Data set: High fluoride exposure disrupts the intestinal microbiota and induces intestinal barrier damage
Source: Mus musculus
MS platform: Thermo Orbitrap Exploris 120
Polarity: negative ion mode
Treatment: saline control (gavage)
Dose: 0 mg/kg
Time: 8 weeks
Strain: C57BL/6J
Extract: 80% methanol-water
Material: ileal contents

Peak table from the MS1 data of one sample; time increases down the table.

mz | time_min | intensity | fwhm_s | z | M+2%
115.9205 | 5.16 | 4.2e6 | 6 | - | -
779.5455 | 5.16 | 2.6e6 | 2 | 1 | -
489.1944 | 5.16 | 2.5e6 | 2 | 1 | -
871.5914 | 5.16 | 2.2e6 | 2 | 1 | -
509.3112 | 5.16 | 1.2e6 | 3 | 1 | -
404.3008 | 5.16 | 1.0e6 | 2 | - | -
795.5399 | 5.16 | 9.9e5 | 3 | - | -
499.2823 | 5.16 | 9.4e5 | 2 | 1 | -
853.5814 | 5.16 | 8.2e5 | 2 | 1 | -
405.2638 | 5.17 | 4.5e6 | 3 | 1 | -
481.2806 | 5.17 | 1.6e6 | 8 | - | -
473.3268 | 5.18 | 9.9e5 | 5 | 1 | -
491.3004 | 5.18 | 7.6e5 | 3 | 1 | -
445.2950 | 5.18 | 2.1e6 | 3 | 1 | -
460.3060 | 5.18 | 1.2e6 | 2 | 1 | -
595.3843 | 5.18 | 7.2e5 | 3 | 1 | -
227.1073 | 5.18 | 6.1e5 | 2 | - | -
523.3270 | 5.19 | 5.7e5 | 3 | 1 | -
495.3320 | 5.19 | 3.4e6 | 3 | 1 | 5
479.3374 | 5.19 | 1.7e6 | 4 | 1 | -
477.3216 | 5.19 | 7.3e5 | 3 | 1 | -
352.1578 | 5.19 | 7.1e5 | 8 | 1 | -
490.2626 | 5.20 | 7.4e5 | 9 | - | -
509.3471 | 5.20 | 5.3e5 | 4 | - | -
91.0035 | 5.20 | 3.4e6 | 1 | - | -
411.3331 | 5.20 | 8.1e5 | 2 | 1 | -
512.2984 | 5.21 | 3.1e6 | 3 | - | -
499.3072 | 5.21 | 1.7e6 | 4 | 1 | -
461.3489 | 5.21 | 1.1e6 | 2 | 1 | -
565.3018 | 5.21 | 5.0e5 | 2 | 1 | -
117.9284 | 5.22 | 3.2e6 | 7 | - | -
485.2900 | 5.22 | 1.8e6 | 3 | 1 | -
505.3165 | 5.22 | 9.1e5 | 3 | 1 | -
425.2452 | 5.22 | 5.0e5 | 3 | 1 | -
433.2588 | 5.23 | 2.4e6 | 4 | 1 | -
387.2532 | 5.23 | 1.9e6 | 3 | 1 | -
653.3897 | 5.23 | 9.9e5 | 3 | 1 | -
283.1910 | 5.23 | 9.7e5 | 3 | 1 | -
732.0969 | 5.23 | 7.0e5 | 6 | 1 | 18
91.0035 | 5.23 | 3.5e6 | 2 | - | -
779.5456 | 5.23 | 2.5e6 | 2 | 1 | 27
489.1943 | 5.23 | 2.2e6 | 2 | 1 | -
395.3270 | 5.23 | 5.4e5 | 2 | - | -
239.1284 | 5.24 | 1.1e6 | 2 | - | -
319.1908 | 5.24 | 7.9e5 | 2 | 1 | -
562.3144 | 5.24 | 7.8e5 | 3 | 1 | -
365.1961 | 5.24 | 5.3e5 | 3 | 1 | -
115.9205 | 5.25 | 4.1e6 | 6 | - | -
442.3174 | 5.25 | 1.4e6 | 3 | 1 | -
349.1648 | 5.25 | 1.2e6 | 3 | 1 | -
192.9285 | 5.25 | 5.8e5 | 17 | - | -
374.2903 | 5.25 | 5.7e5 | 2 | - | -
418.3064 | 5.25 | 1.6e6 | 2 | 1 | -
487.3060 | 5.25 | 6.7e5 | 3 | 1 | -
662.1726 | 5.25 | 5.1e5 | 8 | - | -
449.3265 | 5.26 | 2.0e6 | 3 | 1 | -
438.2627 | 5.26 | 8.1e5 | 3 | 1 | -
586.3149 | 5.26 | 6.4e5 | 3 | 1 | -
293.1785 | 5.26 | 2.3e6 | 28 | - | -
91.0035 | 5.27 | 3.4e6 | 2 | - | -
361.2224 | 5.27 | 5.2e5 | 3 | - | -
492.2781 | 5.28 | 2.3e6 | 20 | - | -
458.2865 | 5.28 | 1.9e6 | 3 | 1 | -
477.3217 | 5.28 | 6.3e5 | 3 | 1 | -
523.3278 | 5.28 | 5.7e5 | 2 | 1 | -
437.3488 | 5.28 | 3.7e6 | 2 | 1 | 5
194.0819 | 5.28 | 2.2e6 | 3 | 1 | -
115.9205 | 5.29 | 4.1e6 | 1 | - | -
91.0035 | 5.29 | 3.2e6 | 2 | - | -
509.3475 | 5.29 | 4.9e5 | 4 | 1 | -
331.1908 | 5.29 | 4.5e6 | 3 | 1 | -
483.3127 | 5.29 | 2.7e6 | 2 | 1 | -
313.2379 | 5.29 | 2.1e6 | 4 | 1 | -
529.3158 | 5.29 | 1.4e6 | 3 | 1 | -
381.1729 | 5.29 | 8.9e5 | 17 | 1 | -
463.3420 | 5.29 | 5.3e5 | 4 | 1 | -
388.3059 | 5.30 | 4.4e6 | 2 | 1 | 3
378.2772 | 5.30 | 3.8e6 | 2 | 1 | 29
249.1491 | 5.30 | 4.9e5 | 3 | - | -
115.9205 | 5.31 | 4.0e6 | 2 | - | -
639.4104 | 5.31 | 2.4e6 | 2 | 1 | 8
536.3372 | 5.31 | 2.1e6 | 2 | 1 | -
541.2833 | 5.31 | 5.0e5 | 23 | - | -
91.0035 | 5.32 | 3.3e6 | 3 | - | -
433.2220 | 5.32 | 6.7e5 | 4 | 1 | -
439.1788 | 5.32 | 5.6e5 | 12 | 1 | -
401.2647 | 5.32 | 5.3e5 | 3 | - | -
468.3323 | 5.32 | 2.2e6 | 2 | 1 | -
460.3060 | 5.32 | 8.0e5 | 2 | 1 | -
300.1235 | 5.33 | 1.2e6 | 2 | 1 | -
457.2567 | 5.33 | 7.9e5 | 6 | - | -
425.2455 | 5.33 | 2.3e6 | 4 | 1 | -
779.5457 | 5.33 | 1.9e6 | 4 | 1 | 21
663.3377 | 5.33 | 9.2e5 | 2 | 1 | -
361.2375 | 5.33 | 8.5e5 | 3 | 1 | -
537.1994 | 5.33 | 5.7e5 | 5 | - | -
855.5802 | 5.33 | 5.0e5 | 4 | 1 | -
115.9205 | 5.34 | 4.1e6 | 1 | 1 | -
489.1943 | 5.34 | 1.5e6 | 4 | 1 | -
797.5562 | 5.34 | 4.9e5 | 4 | 1 | -
117.9284 | 5.34 | 3.0e6 | 3 | - | -
455.2463 | 5.34 | 1.7e6 | 15 | 1 | -
497.2935 | 5.34 | 7.4e5 | 19 | - | -
438.2619 | 5.35 | 2.8e6 | 3 | 1 | -
391.2731 | 5.35 | 7.7e5 | 4 | - | -
115.9205 | 5.35 | 4.0e6 | 4 | - | -
527.3006 | 5.35 | 1.6e6 | 3 | 1 | 11
469.2951 | 5.35 | 8.9e5 | 2 | - | -
493.2814 | 5.35 | 7.0e5 | 16 | - | -
427.2424 | 5.35 | 6.5e5 | 4 | - | -
479.3373 | 5.35 | 5.5e5 | 5 | 1 | -
471.3108 | 5.36 | 4.3e6 | 3 | 1 | -
445.2950 | 5.36 | 2.0e6 | 3 | 1 | -
522.3254 | 5.36 | 5.9e5 | 3 | 1 | -
491.3006 | 5.36 | 1.1e6 | 3 | 1 | -
325.1836 | 5.36 | 1.1e6 | 27 | - | -
316.7784 | 5.36 | 6.0e5 | 16 | - | -
610.2445 | 5.36 | 5.7e5 | 4 | 1 | -
387.2531 | 5.37 | 1.4e6 | 3 | 1 | -
433.2585 | 5.37 | 8.6e5 | 3 | 1 | -
412.2806 | 5.37 | 6.5e5 | 2 | 1 | -
190.9281 | 5.37 | 5.3e5 | 10 | - | -
279.1596 | 5.37 | 1.1e6 | 4 | 1 | -
234.8194 | 5.37 | 8.0e5 | 12 | - | -
434.2410 | 5.37 | 5.1e5 | 2 | - | -
498.1904 | 5.38 | 1.9e6 | 2 | 1 | 7
112.9854 | 5.38 | 1.1e6 | 27 | - | -
91.0035 | 5.38 | 3.2e6 | 13 | - | -
249.1491 | 5.39 | 1.7e6 | 2 | 1 | -
459.1472 | 5.39 | 1.0e6 | 2 | 1 | -
485.3259 | 5.39 | 7.9e5 | 3 | 1 | -
419.2560 | 5.39 | 5.3e5 | 23 | - | -
578.3258 | 5.39 | 2.6e6 | 2 | 1 | 10
495.3319 | 5.39 | 2.4e6 | 2 | 1 | 6
476.2775 | 5.39 | 8.1e5 | 3 | 1 | -
415.2625 | 5.39 | 6.4e5 | 2 | 1 | -
549.2514 | 5.39 | 5.1e5 | 3 | 1 | -
449.3265 | 5.40 | 2.9e6 | 2 | 1 | -
612.3297 | 5.40 | 1.8e6 | 2 | 1 | -
543.2988 | 5.40 | 5.3e5 | 13 | - | -
762.5725 | 5.40 | 9.7e5 | 14 | - | -
339.1655 | 5.40 | 7.3e5 | 2 | 1 | -
333.2064 | 5.40 | 6.1e5 | 3 | 1 | -
564.3300 | 5.41 | 3.9e6 | 2 | 1 | 6
309.2065 | 5.41 | 1.0e6 | 3 | 1 | -
469.2950 | 5.42 | 2.8e6 | 3 | 1 | -
444.3322 | 5.42 | 1.5e6 | 2 | 1 | -
335.2220 | 5.42 | 1.4e6 | 8 | - | -
588.3298 | 5.42 | 1.3e6 | 2 | 1 | -
285.2066 | 5.42 | 1.4e6 | 3 | 1 | -
442.2915 | 5.42 | 1.2e6 | 3 | 1 | -
539.2152 | 5.42 | 1.0e6 | 6 | - | -
537.2148 | 5.42 | 6.6e5 | 5 | - | -
577.3641 | 5.42 | 6.4e5 | 3 | 1 | -
375.1806 | 5.42 | 6.0e5 | 2 | - | -
447.3107 | 5.43 | 3.3e6 | 3 | 1 | -
493.3160 | 5.43 | 2.6e6 | 3 | 1 | -
569.2211 | 5.43 | 9.4e5 | 2 | 1 | -
547.2357 | 5.43 | 7.3e5 | 3 | - | -
790.6195 | 5.43 | 7.0e5 | 2 | 1 | -
536.3044 | 5.43 | 6.3e5 | 5 | - | -
509.2880 | 5.43 | 5.4e5 | 25 | - | -
117.9284 | 5.43 | 4.4e6 | 5 | - | -
839.6021 | 5.43 | 2.6e6 | 2 | 1 | -
736.5181 | 5.43 | 2.4e6 | 32 | 1 | 18
861.5873 | 5.43 | 1.6e6 | 2 | 1 | 26
489.2150 | 5.43 | 1.3e6 | 3 | - | -
520.3018 | 5.43 | 7.6e5 | 4 | 1 | -
463.2878 | 5.43 | 6.6e5 | 21 | - | -
400.2154 | 5.44 | 4.0e6 | 13 | 1 | -
87.1763 | 5.44 | 3.8e6 | 2 | - | -
526.3142 | 5.44 | 3.7e6 | 3 | 1 | 7
427.2611 | 5.44 | 3.4e6 | 3 | 1 | 30
509.2203 | 5.44 | 2.8e6 | 3 | 1 | 9
591.1350 | 5.44 | 2.3e6 | 3 | 1 | 17
857.5955 | 5.44 | 2.3e6 | 3 | 1 | 19
799.5714 | 5.44 | 2.1e6 | 3 | 1 | 18
907.5949 | 5.44 | 1.9e6 | 3 | 1 | 22
872.6005 | 5.44 | 1.5e6 | 2 | 1 | 12
87.2878 | 5.44 | 1.0e6 | 2 | - | -
916.5690 | 5.44 | 7.0e5 | 2 | 1 | -
595.3839 | 5.44 | 6.4e5 | 2 | 1 | -
578.2177 | 5.44 | 5.0e5 | 3 | 1 | -
524.2768 | 5.44 | 2.9e6 | 2 | 1 | -
819.5528 | 5.44 | 1.9e6 | 2 | 1 | 45
784.5428 | 5.44 | 1.6e6 | 2 | - | -
494.2936 | 5.44 | 8.9e5 | 7 | - | -
883.5003 | 5.44 | 8.6e5 | 3 | 1 | -
194.9054 | 5.44 | 5.3e5 | 3 | - | -
781.5606 | 5.45 | 2.8e6 | 2 | 1 | -
517.3095 | 5.45 | 9.6e5 | 6 | - | -
422.2571 | 5.45 | 1.1e6 | 2 | 1 | -
493.3528 | 5.45 | 1.0e6 | 3 | 1 | -
885.5022 | 5.45 | 6.2e5 | 3 | - | -
958.6154 | 5.46 | 1.1e6 | 2 | 1 | 21
441.3004 | 5.46 | 5.4e5 | 3 | 1 | -
500.2775 | 5.47 | 1.3e6 | 2 | 1 | -
538.3518 | 5.47 | 6.3e5 | 2 | - | -
476.2775 | 5.47 | 1.7e6 | 3 | 1 | -
609.3631 | 5.47 | 7.6e5 | 3 | 1 | -
